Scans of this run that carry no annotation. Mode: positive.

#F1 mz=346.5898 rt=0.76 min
120.045 100
253.050 32
158.011 24
271.060 24
315.050 23
297.050 23
227.072 20
311.097 19
140.002 17
333.065 17
204.019 17
92.050 16
142.015 16
243.029 15

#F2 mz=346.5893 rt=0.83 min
120.045 100
271.059 23
297.038 20
315.049 19
208.027 16
142.017 15
92.050 15
235.040 13
207.044 13
222.026 13
225.049 13
204.019 12
196.027 11
140.001 11

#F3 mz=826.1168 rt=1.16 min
622.028 100
188.071 35
205.096 17
623.030 14
189.075 7
624.031 4
146.059 3
206.098 3

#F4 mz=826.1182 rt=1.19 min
622.029 100
188.070 46
205.097 22
623.030 12
189.073 6
146.059 4
206.097 3
624.036 2
540.003 2
159.092 2

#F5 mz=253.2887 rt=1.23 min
234.951 100
198.928 38
237.945 28
216.939 25
136.075 17
129.104 16
233.097 16
204.015 16
235.956 15
199.926 15
149.988 15
84.079 14
218.943 14
137.031 13

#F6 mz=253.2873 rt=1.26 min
234.950 100
198.927 25
216.942 25
186.007 18
236.945 14
149.985 13
200.927 10
127.017 9
233.918 8
137.070 8
173.037 8
180.948 8
170.020 8
94.982 7

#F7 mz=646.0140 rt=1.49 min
644.007 100
536.189 11
490.205 9
87.062 8
600.165 8
458.138 8
188.225 8
129.066 8
425.011 8
574.713 8
167.080 7
480.361 7
557.554 7
147.087 7

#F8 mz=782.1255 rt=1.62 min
144.080 100
161.109 22
622.025 15
145.084 14
162.107 8
146.087 6
547.824 6
96.047 6
108.864 6
117.904 5
143.986 5
91.056 5
484.198 4
143.060 4

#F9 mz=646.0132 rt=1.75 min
644.008 100
347.033 12
197.127 12
515.274 10
354.939 10
478.920 9
411.982 9
385.084 8
331.079 8
553.033 8
288.932 8
316.910 8
403.955 8
226.116 8

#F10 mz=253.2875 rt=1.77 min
234.951 100
198.930 48
216.938 33
236.949 17
199.931 14
146.060 10
217.944 9
120.080 8
201.924 8
200.022 7
158.928 7
188.108 7
214.219 6
168.148 6

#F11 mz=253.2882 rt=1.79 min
234.951 100
198.931 25
120.081 14
188.106 14
235.953 13
216.941 12
156.974 9
192.962 8
236.948 7
98.934 7
170.092 6
107.048 6
249.119 6
133.048 6

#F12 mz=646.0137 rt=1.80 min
644.010 100
197.129 13
466.662 11
291.105 11
430.858 11
544.396 10
553.735 10
331.214 10
157.063 10
558.831 10
559.856 10
646.016 10
383.186 10
260.119 10

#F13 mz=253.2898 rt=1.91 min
234.951 100
216.939 33
198.929 22
236.951 20
174.987 11
156.975 11
199.933 11
173.002 9
162.080 9
83.087 8
110.043 8
172.105 7
200.934 7
180.921 7

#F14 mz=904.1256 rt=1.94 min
644.011 100
283.106 38
645.010 21
284.111 8
646.013 6
644.123 5
285.109 4
754.454 3
469.966 3
359.161 3
321.745 3
217.024 3
592.965 3
518.936 2

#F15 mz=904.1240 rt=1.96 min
644.009 100
283.104 49
645.011 23
284.106 17
108.911 4
407.038 4
877.631 4
261.123 4
646.011 4
693.068 3
285.101 3
642.787 3
724.577 3
173.124 3

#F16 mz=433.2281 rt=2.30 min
201.124 100
229.119 48
205.116 33
136.064 29
424.153 26
178.073 24
168.104 22
395.202 21
181.110 19
230.120 19
397.212 17
149.095 16
179.072 16
300.331 16

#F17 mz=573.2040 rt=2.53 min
178.073 100
297.108 38
120.044 29
136.061 14
213.089 14
187.070 11
129.097 11
571.248 11
259.099 10
171.112 10
121.046 10
299.119 9
475.194 9
366.157 9

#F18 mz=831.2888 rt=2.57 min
178.072 100
297.109 31
654.224 22
120.044 21
517.176 13
179.074 11
636.215 8
298.109 7
343.113 7
655.221 6
388.135 5
472.153 5
406.145 5
277.102 5

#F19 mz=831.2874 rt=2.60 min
295.093 100
178.073 78
297.109 46
120.043 28
296.096 22
654.222 21
517.179 13
829.273 13
179.075 11
343.110 11
388.135 10
138.054 9
168.064 8
298.110 8

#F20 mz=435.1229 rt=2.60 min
178.071 100
295.094 56
176.056 40
120.044 40
136.058 25
179.076 25
311.122 21
129.105 21
315.045 19
142.018 19
271.063 18
171.070 18
296.095 17
136.079 17

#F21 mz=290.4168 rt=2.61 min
148.050 100
140.000 54
120.046 49
208.030 47
142.019 39
149.057 38
160.032 34
165.067 33
271.056 32
207.045 28
137.046 28
168.062 28
179.081 27
183.120 26

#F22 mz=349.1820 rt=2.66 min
349.181 100
134.061 19
105.068 16
112.073 10
143.124 9
106.069 9
95.073 9
120.043 9
225.038 9
148.050 8
87.058 8
177.106 8
185.068 8
271.110 8

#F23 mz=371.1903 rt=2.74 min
120.081 100
297.989 48
247.935 46
291.940 46
84.082 45
281.166 42
329.966 39
247.975 37
91.059 37
179.085 37
369.295 37
279.980 36
355.952 35
168.007 33

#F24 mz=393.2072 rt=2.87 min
393.209 100
281.071 28
120.078 23
159.032 15
110.069 13
285.104 13
129.102 11
150.027 11
149.021 10
331.087 10
181.097 10
100.970 10
369.171 10
147.017 10

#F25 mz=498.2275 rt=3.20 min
467.227 100
133.060 65
447.701 59
136.074 55
201.104 47
467.729 45
489.738 44
110.071 42
498.221 38
363.190 38
448.706 36
327.650 35
129.101 34
466.230 31

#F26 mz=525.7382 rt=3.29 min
203.065 100
157.061 94
86.097 83
212.105 76
129.102 70
175.070 70
416.145 57
399.117 55
171.075 54
225.052 49
519.247 47
395.189 44
148.056 42
492.204 42

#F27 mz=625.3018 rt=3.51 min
622.028 100
623.031 35
540.004 18
477.988 6
393.972 6
558.017 6
541.004 5
289.943 4
455.985 4
415.971 4
475.992 4
413.977 3
331.953 3
351.961 3

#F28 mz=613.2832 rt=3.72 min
613.284 100
548.263 94
475.224 92
547.770 76
525.261 59
524.763 56
181.096 50
502.744 44
525.753 43
396.690 39
453.211 35
447.702 33
424.703 32
498.229 32

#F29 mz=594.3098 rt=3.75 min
209.091 100
181.097 84
226.118 70
150.060 61
198.125 58
195.110 55
115.087 54
544.281 50
296.159 48
278.153 47
133.031 43
367.230 41
183.150 34
434.203 34

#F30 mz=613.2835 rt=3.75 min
613.288 100
498.231 68
547.760 65
591.270 61
181.098 56
524.768 52
476.212 50
475.220 45
453.213 42
448.207 41
474.209 40
498.724 38
489.727 36
438.697 35

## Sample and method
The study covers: Staphylococcus aureus, Staphylococcus haemolyticus, Acinetobacter pittii, Pantoea conspicua
MS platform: maXis
Method: C18 reversed phase, positive mode, maXis Impact
Extract: 50% methanol
Project: Metabolome vs Metagenome Project
Repository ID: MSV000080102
